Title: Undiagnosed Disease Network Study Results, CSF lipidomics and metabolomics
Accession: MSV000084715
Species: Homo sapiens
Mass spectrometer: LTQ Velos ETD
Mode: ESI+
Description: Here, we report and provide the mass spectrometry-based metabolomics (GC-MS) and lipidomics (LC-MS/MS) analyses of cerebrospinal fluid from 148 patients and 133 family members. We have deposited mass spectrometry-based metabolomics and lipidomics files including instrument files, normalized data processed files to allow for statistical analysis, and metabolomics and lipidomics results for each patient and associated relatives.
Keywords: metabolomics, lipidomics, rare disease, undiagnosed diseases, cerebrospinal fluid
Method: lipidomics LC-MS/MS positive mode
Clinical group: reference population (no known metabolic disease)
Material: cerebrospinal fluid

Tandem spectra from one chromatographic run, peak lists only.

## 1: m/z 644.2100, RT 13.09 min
[
122.9196[47]
133.0861[100]
196.8298[53]
237.0801[71]
245.8911[55]
322.9168[48]
340.9841[44]
344.0083[44]
357.0670[69]
406.1422[48]
566.0667[42]
632.2472[45]
]

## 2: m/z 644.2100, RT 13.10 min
[
223.1188[6]
224.1301[2]
225.1142[6]
355.0983[8]
356.0420[6]
357.0663[16]
371.1157[15]
372.1033[14]
373.0512[30]
445.1689[7]
446.2213[5]
447.0812[15]
459.2659[4]
523.6809[3]
559.0187[4]
579.0265[5]
586.1179[4]
595.0202[100]
608.1118[4]
609.0879[17]
626.5252[10]
627.4440[26]
]

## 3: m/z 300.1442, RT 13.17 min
[
114.0259[3]
155.1817[5]
185.1490[3]
186.1964[2]
200.9641[5]
214.9485[5]
219.0302[3]
221.0256[3]
237.2115[4]
238.2997[3]
240.0336[14]
240.9438[3]
242.0733[10]
243.0845[4]
244.1991[3]
254.0950[9]
255.1883[6]
258.9856[8]
260.1834[2]
264.0623[3]
282.2511[46]
283.1544[100]
]

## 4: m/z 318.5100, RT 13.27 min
[
99.1354[20]
101.1187[10]
106.0564[7]
107.9276[20]
115.1071[6]
125.1482[10]
127.1324[32]
128.9385[6]
157.1043[49]
169.2029[9]
183.1606[7]
189.1221[9]
205.2629[9]
233.0069[12]
243.1135[8]
258.1953[9]
259.0164[6]
260.1208[14]
261.0525[6]
283.1739[13]
300.1914[51]
301.1991[100]
]

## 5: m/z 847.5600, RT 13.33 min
[
219.1921[12]
468.0966[4]
524.1803[3]
552.3952[62]
574.1132[5]
580.2623[5]
662.5533[3]
686.4059[4]
717.4542[2]
718.5388[3]
742.4572[3]
762.6775[4]
770.4808[100]
774.3781[4]
787.4325[3]
789.1587[5]
798.4888[8]
811.5192[2]
812.5330[4]
829.4786[8]
832.0023[2]
]

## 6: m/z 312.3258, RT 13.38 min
[
113.1220[12]
138.1692[8]
181.1013[12]
183.1395[8]
189.1052[8]
210.1001[8]
223.1217[10]
238.1724[13]
239.2136[9]
252.0914[22]
253.1660[32]
254.2152[13]
255.2348[13]
266.2180[18]
267.2780[13]
270.1079[8]
271.1406[10]
276.2971[32]
277.2710[9]
284.2521[18]
294.1802[96]
295.1412[100]
]

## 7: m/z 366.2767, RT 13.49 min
[
89.0020[5]
121.0134[100]
211.1794[27]
229.2341[18]
348.3303[3]
]

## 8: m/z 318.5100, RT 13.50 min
[
97.1224[15]
99.1113[11]
101.1046[11]
106.1397[7]
109.1392[8]
123.1153[9]
127.1351[24]
157.1732[40]
169.0709[12]
203.2095[6]
208.1711[6]
233.1253[7]
242.9478[23]
250.2247[7]
255.3171[11]
257.9665[6]
259.1526[15]
263.1004[91]
276.2535[6]
283.1845[15]
300.1973[30]
301.2234[100]
]

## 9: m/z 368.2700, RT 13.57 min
[
91.0119[21]
121.0400[4]
123.0384[100]
138.8597[3]
183.9317[4]
229.2163[6]
]

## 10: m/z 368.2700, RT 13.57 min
[
90.9916[5]
121.0212[4]
122.0662[3]
123.0343[100]
211.2041[33]
229.2203[15]
325.1884[5]
350.2814[5]
351.2029[4]
]

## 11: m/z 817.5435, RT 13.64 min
[
265.0391[3]
282.9893[100]
535.4763[30]
547.2007[3]
557.4765[27]
575.5036[5]
799.5496[2]
]

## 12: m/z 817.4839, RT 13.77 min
[
264.9850[3]
283.0040[100]
535.4668[31]
557.4520[29]
575.4993[5]
]

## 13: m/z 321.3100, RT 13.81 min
[
81.1017[5]
95.1050[6]
97.1292[9]
109.1161[5]
111.1109[7]
123.1414[5]
125.1451[4]
135.1446[5]
137.1349[5]
163.1567[4]
165.1798[2]
177.1536[3]
193.1841[2]
207.2449[4]
219.2383[2]
221.2285[2]
233.2754[3]
303.2982[100]
]

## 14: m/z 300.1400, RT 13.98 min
[
90.0782[3]
135.0352[3]
168.2099[6]
182.1685[4]
199.1541[7]
200.1133[3]
209.0706[6]
215.0852[6]
216.2288[4]
221.2630[3]
240.2321[8]
241.0727[4]
242.1502[13]
243.9905[3]
245.2008[3]
254.1846[6]
255.2566[7]
256.2227[7]
264.2997[12]
269.2929[5]
272.7554[4]
283.1861[100]
]

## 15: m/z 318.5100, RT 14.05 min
[
97.0666[17]
99.0972[19]
101.0905[10]
122.9532[4]
141.0766[7]
155.0862[8]
157.0986[38]
165.1122[5]
177.1246[4]
191.1906[10]
219.0694[7]
233.1053[8]
259.1247[17]
263.0627[11]
272.1338[9]
274.1473[5]
275.1559[4]
277.1770[12]
277.9567[9]
283.1458[10]
300.2495[19]
301.2166[100]
]

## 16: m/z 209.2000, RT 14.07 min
[
149.0265[75]
163.1768[9]
166.1551[4]
167.0710[40]
177.1182[3]
181.2155[6]
191.1974[100]
]

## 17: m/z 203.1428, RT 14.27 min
[
103.0403[4]
105.0724[3]
108.9622[5]
119.1224[17]
120.9924[31]
123.1444[11]
129.0401[3]
133.1432[10]
143.1284[23]
144.0358[3]
145.1332[24]
157.0668[17]
162.0634[15]
163.1756[3]
175.1572[100]
180.1169[3]
185.2004[70]
187.0602[3]
188.0897[16]
]

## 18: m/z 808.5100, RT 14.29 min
[
152.0068[8]
153.0106[1]
219.1744[5]
220.1777[3]
221.1815[1]
241.1563[4]
242.1599[3]
243.1630[1]
370.1741[16]
371.1772[16]
372.1794[5]
588.3417[4]
589.3443[12]
590.3470[10]
808.5144[100]
]

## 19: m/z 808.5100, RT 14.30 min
[
241.1440[3]
242.1396[2]
370.1838[17]
371.1829[15]
372.1579[5]
588.3871[14]
589.3403[39]
590.3176[24]
808.5209[100]
]

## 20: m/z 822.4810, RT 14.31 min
[
386.1646[6]
518.3583[7]
548.3085[9]
603.7028[4]
604.3408[72]
605.0698[2]
764.5214[2]
766.4450[100]
]

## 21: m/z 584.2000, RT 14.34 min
[
237.0644[16]
238.0788[6]
239.0668[13]
313.0854[2]
371.0665[2]
373.0722[5]
534.3254[10]
535.1431[100]
]

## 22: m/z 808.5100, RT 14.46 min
[
152.0067[7]
153.0106[1]
219.1742[4]
220.1776[3]
221.1811[1]
241.1562[4]
242.1596[3]
243.1627[1]
370.1739[13]
371.1771[14]
372.1789[4]
588.3408[3]
589.3441[11]
590.3464[9]
808.5139[100]
]

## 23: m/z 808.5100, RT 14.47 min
[
241.1394[7]
242.1205[6]
370.1481[42]
371.1484[45]
372.1281[16]
588.3594[29]
589.3718[100]
590.3405[90]
752.4112[8]
]

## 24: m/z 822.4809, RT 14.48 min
[
257.2017[6]
370.2589[8]
386.2213[12]
518.1981[3]
548.3062[6]
573.4655[2]
588.4255[15]
604.3389[98]
736.9552[3]
762.4103[4]
764.0742[5]
766.5023[100]
786.3904[4]
794.6695[40]
804.0184[2]
804.7318[5]
805.5897[4]
812.9546[3]
]

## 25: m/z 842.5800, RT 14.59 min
[
367.6815[22]
463.1808[22]
486.2153[28]
498.0645[36]
512.2808[25]
556.6007[23]
567.1754[23]
624.1566[35]
744.6279[21]
757.1965[61]
758.1489[36]
768.4728[50]
779.1694[25]
782.0476[36]
783.0828[100]
784.4269[73]
786.3539[31]
798.3762[22]
806.6064[66]
811.5473[81]
823.7780[23]
824.4870[42]
]

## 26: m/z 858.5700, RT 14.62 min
[
399.4261[11]
640.7240[11]
727.2145[11]
728.6877[12]
742.1779[11]
745.2033[12]
773.5638[42]
774.4906[24]
779.5724[14]
781.8927[18]
790.0396[12]
798.5037[18]
800.3383[55]
814.7290[13]
822.4149[34]
823.4124[15]
826.6140[21]
838.5500[11]
839.7764[17]
840.7338[50]
841.4884[12]
858.5673[100]
]

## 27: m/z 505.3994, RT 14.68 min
[
239.0425[9]
329.1634[14]
357.3002[7]
385.1205[22]
393.0338[7]
407.2846[19]
417.2579[9]
420.4308[22]
421.1315[10]
427.8980[8]
429.3690[7]
443.3234[10]
445.3163[33]
447.1472[25]
459.2236[8]
461.0014[12]
462.7470[10]
469.1926[18]
470.1627[15]
487.2665[100]
488.2684[83]
496.9472[65]
]

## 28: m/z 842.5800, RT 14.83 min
[
399.0120[17]
427.7220[15]
430.3354[29]
533.2198[100]
627.3676[18]
646.5989[15]
652.3856[30]
675.3270[21]
712.4324[24]
722.5423[21]
757.2322[77]
765.6306[18]
780.6961[34]
782.4719[57]
784.2902[63]
786.1008[29]
792.8657[15]
798.0977[27]
806.5690[17]
812.8039[14]
824.5608[79]
825.3994[33]
]

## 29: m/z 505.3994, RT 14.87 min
[
193.1821[8]
281.9550[7]
289.1607[7]
329.2475[23]
343.0110[5]
385.0845[14]
399.6625[7]
407.3364[19]
411.1077[6]
420.2035[9]
421.0293[6]
429.1811[10]
431.2477[10]
445.2577[26]
447.2135[22]
449.3400[5]
460.8840[14]
467.5329[6]
473.4395[6]
487.3686[100]
488.4374[60]
497.1233[46]
]

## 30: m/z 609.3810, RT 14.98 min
[
95.9012[8]
103.9588[8]
127.1538[8]
135.0803[18]
189.9199[8]
202.2375[9]
247.2400[9]
266.1295[7]
277.3244[7]
307.1096[25]
314.0267[8]
314.7022[6]
363.1720[100]
419.2325[17]
446.2745[8]
501.4086[6]
]

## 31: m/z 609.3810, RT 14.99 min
[
307.3141[9]
363.1900[18]
365.2754[5]
419.2191[57]
465.3124[5]
475.3173[100]
515.3522[5]
523.5757[5]
524.4687[6]
533.4026[5]
535.3965[6]
546.9625[7]
548.9119[26]
549.5156[10]
550.7178[7]
551.5015[27]
553.2524[21]
565.0652[10]
573.1716[14]
590.6694[7]
591.4410[21]
592.4672[21]
]

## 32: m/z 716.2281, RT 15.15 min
[
147.0656[4]
149.0447[11]
163.0591[2]
207.0316[3]
221.0838[6]
223.0637[16]
225.0420[7]
237.0794[74]
266.9991[16]
281.0511[28]
285.0096[25]
297.0809[3]
299.0614[14]
311.0986[4]
341.0178[55]
355.0696[100]
359.0283[33]
371.1009[5]
429.0887[18]
]

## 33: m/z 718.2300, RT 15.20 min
[
223.0964[5]
281.0532[4]
355.1129[7]
356.1219[4]
357.1244[12]
371.1342[9]
372.1218[6]
373.1501[12]
429.1387[15]
430.1027[16]
431.0868[32]
445.1757[13]
446.1837[9]
447.1041[32]
521.1264[7]
653.2637[13]
658.2949[5]
660.3605[4]
667.9937[13]
669.1393[100]
683.2249[48]
700.5759[9]
]

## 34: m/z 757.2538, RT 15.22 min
[
441.2596[16]
457.2837[22]
571.7963[17]
672.4267[59]
673.2232[16]
681.6583[26]
683.2156[15]
694.3191[19]
696.8450[49]
697.5326[28]
698.7552[25]
699.4639[40]
700.6594[24]
713.1870[25]
719.2715[22]
720.9766[39]
721.7748[33]
726.5255[23]
738.5979[48]
739.5587[100]
740.6155[28]
749.0012[19]
]

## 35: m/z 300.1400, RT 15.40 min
[
97.1315[3]
156.0383[3]
168.0362[7]
199.1017[6]
212.1801[3]
223.2221[3]
225.2016[3]
226.1870[4]
240.2091[6]
241.0917[6]
242.0892[12]
253.2817[3]
256.2134[4]
258.8672[3]
259.9932[3]
264.2088[13]
265.1546[8]
268.2786[7]
269.1428[3]
270.0929[4]
282.2138[45]
283.1523[100]
]

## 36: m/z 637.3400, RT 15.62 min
[
281.0938[3]
297.0750[3]
311.1007[4]
315.1452[2]
319.0185[3]
337.1788[4]
353.1490[7]
367.2047[12]
375.0518[41]
385.1928[4]
417.1210[4]
431.1772[100]
581.2158[8]
]

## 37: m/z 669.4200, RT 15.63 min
[
102.1282[5]
122.1097[5]
161.1133[4]
274.2925[7]
283.2612[7]
397.0332[5]
410.0529[5]
443.1554[6]
475.8836[5]
499.2379[69]
500.2453[14]
555.3021[100]
556.3060[25]
611.3663[40]
612.3724[12]
617.6085[5]
644.0947[6]
]

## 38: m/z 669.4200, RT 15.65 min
[
311.2439[8]
367.1676[6]
369.2272[6]
465.3061[5]
469.3783[8]
470.4429[5]
549.3064[5]
553.0259[6]
584.2286[9]
585.2198[7]
587.0532[7]
609.3041[10]
610.2256[5]
611.3088[100]
613.1951[24]
623.5996[6]
624.7139[6]
633.3582[6]
650.8951[13]
651.5624[16]
652.4915[5]
660.3953[4]
]

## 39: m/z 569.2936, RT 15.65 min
[
401.1068[23]
457.1695[100]
513.2322[12]
]

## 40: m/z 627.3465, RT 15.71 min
[
94.9853[6]
99.1293[6]
112.9378[7]
148.1433[6]
171.1135[7]
191.9666[8]
373.1517[8]
387.0860[10]
419.2787[7]
429.0584[7]
436.8519[7]
469.3275[100]
511.8299[7]
594.0653[7]
]

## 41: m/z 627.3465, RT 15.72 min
[
251.9441[4]
267.2298[6]
309.1495[5]
327.2091[5]
339.2563[6]
340.3542[9]
341.3612[37]
342.2309[5]
367.3391[5]
469.3492[100]
497.1735[7]
514.3741[4]
539.2841[14]
553.3025[4]
567.2031[20]
567.8282[6]
568.6692[11]
569.3535[22]
583.3160[7]
591.2791[10]
609.2809[23]
610.3663[30]
]

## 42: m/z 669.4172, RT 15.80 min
[
291.1103[16]
367.3114[9]
405.2895[10]
423.2951[13]
465.2773[7]
476.3025[14]
485.2285[21]
539.3553[20]
555.0798[9]
557.2181[20]
567.0546[19]
579.3605[9]
584.0856[18]
587.3188[9]
595.3597[14]
606.4072[12]
609.3824[70]
611.3594[100]
613.3977[11]
625.0886[24]
633.1915[12]
651.4681[74]
]

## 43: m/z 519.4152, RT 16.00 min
[
122.9646[11]
311.3116[15]
345.3362[9]
387.2100[9]
431.1171[12]
433.9175[16]
434.9629[22]
445.3341[11]
456.3382[9]
459.2475[41]
461.0917[50]
462.1306[10]
463.3350[10]
465.6634[13]
475.1610[13]
477.2301[17]
482.5548[10]
483.2086[22]
484.2538[10]
489.1049[13]
501.3633[100]
502.4526[37]
]

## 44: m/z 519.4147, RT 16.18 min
[
251.2889[8]
255.1139[8]
313.2703[8]
319.2158[9]
347.2135[10]
377.2998[8]
401.1127[10]
425.3681[8]
431.3169[12]
434.0517[9]
435.1259[8]
443.3532[11]
445.4340[13]
459.0146[25]
459.8266[10]
461.2151[39]
475.0399[12]
483.3250[20]
501.3676[100]
502.2664[23]
503.2943[15]
511.1630[13]
]

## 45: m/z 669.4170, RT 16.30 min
[
525.2506[2]
571.5435[2]
584.3839[3]
611.4107[100]
652.1796[2]
652.9266[2]
]

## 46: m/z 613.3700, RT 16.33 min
[
444.1804[8]
445.1833[10]
499.2388[7]
500.2430[49]
501.2464[100]
556.3054[6]
557.3085[26]
613.3704[2]
]

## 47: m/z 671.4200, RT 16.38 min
[
323.2589[4]
375.1476[3]
419.2097[5]
431.2011[5]
443.4897[3]
485.3129[3]
487.3330[5]
503.3808[5]
513.3857[5]
523.5737[3]
541.2308[7]
559.3179[46]
586.1455[11]
597.3330[9]
611.4601[25]
612.3719[100]
613.3901[46]
615.3406[21]
635.5424[4]
652.3851[3]
653.4837[10]
662.3685[4]
]

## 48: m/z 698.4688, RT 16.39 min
[
311.3894[2]
417.0723[2]
610.4461[2]
611.3911[100]
612.7358[4]
613.8311[2]
640.4048[3]
680.6493[4]
681.5999[7]
]

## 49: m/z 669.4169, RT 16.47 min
[
283.3441[6]
325.0823[3]
351.2815[3]
365.0031[3]
369.3157[3]
403.2711[3]
418.1065[3]
427.3304[3]
451.3654[3]
477.4381[5]
487.1835[4]
526.2441[3]
537.5047[4]
551.7503[3]
571.3253[11]
583.3209[5]
609.5092[10]
611.4291[100]
615.9410[5]
625.0490[4]
651.7964[9]
652.6716[10]
]

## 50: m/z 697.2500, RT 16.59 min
[
351.1605[21]
439.3668[14]
557.4260[16]
561.2205[15]
567.3564[21]
580.4780[20]
599.5513[19]
609.3980[19]
612.0413[23]
613.1584[16]
615.1007[13]
621.6320[14]
636.8087[22]
637.5279[61]
638.8024[44]
639.4994[43]
653.1888[27]
661.5756[14]
678.5797[16]
679.4602[100]
680.6422[53]
688.9341[30]
]

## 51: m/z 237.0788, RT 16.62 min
[
104.0747[47]
105.0695[10]
113.1459[10]
123.0776[11]
135.1562[2]
137.1438[9]
159.1472[8]
173.0885[3]
177.2245[6]
179.1444[18]
181.1277[3]
183.1884[3]
191.2254[18]
194.0516[3]
195.0393[5]
195.8755[3]
201.1787[8]
205.1982[4]
209.1793[8]
218.2240[10]
219.1516[100]
220.2163[7]
]

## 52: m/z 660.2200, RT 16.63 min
[
163.0602[8]
165.0571[4]
237.0793[95]
238.0798[49]
239.0758[100]
240.0770[22]
241.0721[14]
311.0994[3]
312.0989[3]
313.0949[7]
314.0968[2]
315.0926[2]
]

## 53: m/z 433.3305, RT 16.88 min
[
85.0714[48]
99.1096[19]
127.1118[71]
141.1487[83]
148.9918[22]
167.0432[4]
273.8863[4]
275.0567[100]
287.3448[3]
289.0520[98]
293.2307[23]
307.1395[26]
320.8402[11]
322.9984[7]
373.2921[4]
375.0704[5]
377.1897[2]
389.0494[3]
397.2681[3]
415.1683[21]
416.2041[14]
]

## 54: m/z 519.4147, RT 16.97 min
[
253.1860[15]
311.3044[18]
329.2472[16]
371.0608[13]
375.8539[18]
387.2270[14]
389.2363[16]
399.2477[30]
403.1011[17]
405.0143[14]
415.3221[18]
431.1345[21]
434.2167[18]
445.2068[17]
459.2343[67]
460.4090[15]
461.1755[53]
475.4075[15]
483.3601[25]
501.2613[100]
502.2832[28]
510.5049[27]
]

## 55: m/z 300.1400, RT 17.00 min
[
133.0925[2]
149.1451[4]
165.2109[2]
168.0196[3]
212.2548[12]
237.1798[4]
240.1399[10]
241.2265[13]
242.1595[7]
243.1717[5]
247.7192[4]
254.0507[7]
258.1479[2]
264.0170[3]
266.3073[3]
269.2182[2]
282.2616[38]
283.1581[100]
]

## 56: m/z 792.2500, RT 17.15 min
[
281.0071[7]
355.0669[8]
356.1180[11]
371.1088[10]
372.0925[8]
373.1545[7]
429.1029[15]
430.1323[6]
431.0910[18]
445.2632[12]
446.2037[7]
447.1647[9]
503.0479[23]
504.0500[15]
505.0904[44]
521.2048[8]
727.1291[6]
741.2006[6]
742.5406[29]
743.1721[100]
757.1115[41]
774.6264[5]
]

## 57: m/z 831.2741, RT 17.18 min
[
184.0687[8]
385.2035[6]
629.4384[3]
647.6939[13]
673.3115[3]
679.5076[3]
687.0455[3]
688.3055[3]
701.3196[6]
711.5899[4]
726.5093[3]
729.7487[3]
746.3351[5]
749.5798[4]
755.5178[3]
757.6493[4]
771.5143[100]
772.5906[17]
773.4642[3]
787.4800[3]
813.6094[11]
814.6983[5]
]

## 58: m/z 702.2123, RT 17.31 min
[
184.1612[64]
227.2137[7]
413.3842[8]
503.3260[38]
572.3074[8]
579.2687[8]
595.1154[19]
609.5233[7]
617.3294[18]
638.9832[15]
642.2602[11]
643.0632[7]
643.8661[13]
644.9335[9]
658.5902[7]
666.2065[8]
667.3275[31]
683.4349[44]
684.4280[59]
685.4568[100]
686.6230[10]
693.9209[8]
]

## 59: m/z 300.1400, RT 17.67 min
[
119.0940[3]
154.1719[4]
155.1041[3]
172.1732[4]
196.0581[3]
200.1369[3]
223.2461[5]
226.2504[4]
232.1972[6]
240.0193[11]
241.1152[7]
242.8044[3]
245.2990[3]
256.2094[3]
257.2151[3]
258.1744[10]
264.1372[6]
265.2488[9]
272.3264[4]
281.3178[5]
282.2315[39]
283.1843[100]
]

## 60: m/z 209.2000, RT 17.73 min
[
109.0366[3]
113.0704[3]
139.1833[25]
149.0186[88]
151.0756[6]
152.1413[6]
153.1508[12]
163.1540[7]
167.0533[46]
172.9169[4]
177.0660[4]
181.0720[5]
182.2310[40]
190.2349[6]
191.0721[100]
]

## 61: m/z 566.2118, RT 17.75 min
[
221.0376[3]
237.0691[100]
311.0399[15]
371.0862[5]
385.1551[4]
445.1112[7]
459.1770[3]
481.0946[2]
507.4938[2]
547.5497[3]
548.5000[6]
549.3400[6]
]

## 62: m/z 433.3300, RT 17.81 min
[
85.0912[46]
99.1342[21]
127.1039[61]
141.0988[68]
148.9770[21]
273.7508[2]
275.1075[98]
289.0436[100]
293.2140[27]
307.2395[20]
320.9209[11]
322.8956[6]
347.9239[3]
359.2011[3]
373.1847[8]
375.2907[5]
377.2032[3]
397.1118[4]
415.2318[17]
416.3191[12]
425.0326[2]
]

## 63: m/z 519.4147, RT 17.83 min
[
123.1063[21]
207.0858[11]
287.0340[11]
311.1866[25]
327.1610[11]
331.1662[19]
371.2334[13]
377.0972[12]
387.2244[13]
403.0891[24]
425.1834[12]
433.9641[29]
445.1733[12]
459.2296[29]
460.1866[11]
461.1691[40]
473.3661[12]
477.2285[12]
483.3032[38]
500.7827[19]
501.4083[100]
502.3395[49]
]
